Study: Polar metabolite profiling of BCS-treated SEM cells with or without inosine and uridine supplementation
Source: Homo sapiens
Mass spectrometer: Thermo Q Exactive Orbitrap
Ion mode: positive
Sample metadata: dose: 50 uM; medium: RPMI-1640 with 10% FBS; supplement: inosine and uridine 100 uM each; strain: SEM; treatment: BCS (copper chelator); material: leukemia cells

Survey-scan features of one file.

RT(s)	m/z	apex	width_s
598	428.384	1.0e5	55
598	396.394	8.0e4	8
598	243.061	7.7e4	8
599	313.029	2.2e5	19
599	291.047	7.0e4	7
600	261.071	7.0e5	15
600	268.966	9.1e4	10
601	252.992	5.7e5	19
601	171.005	2.3e5	22
601	271.044	2.1e5	15
601	274.055	1.6e5	22
601	297.021	1.3e5	16
601	228.050	1.3e5	19
601	746.566	7.5e4	8
601	152.070	6.7e4	46
602	305.049	6.6e5	21
602	273.036	6.0e5	20
602	321.092	6.0e5	5
602	340.087	4.0e5	28
602	319.076	3.6e5	7
602	257.076	3.5e5	10
602	239.066	3.4e5	9
602	227.055	3.0e5	14
602	200.055	2.8e5	12
602	291.082	2.6e5	23
602	277.055	2.4e5	27
602	182.045	2.4e5	15
602	201.039	1.9e5	17
602	411.112	1.4e5	13
602	213.087	1.3e5	8
602	329.061	1.3e5	26
602	97.027	1.1e5	21
602	438.095	1.1e5	33
602	337.087	9.2e4	15
602	332.060	9.0e4	36
602	336.091	8.4e4	14
602	323.060	7.8e4	23
602	137.023	6.5e4	13
602	212.055	6.3e4	14
602	774.634	6.2e4	26
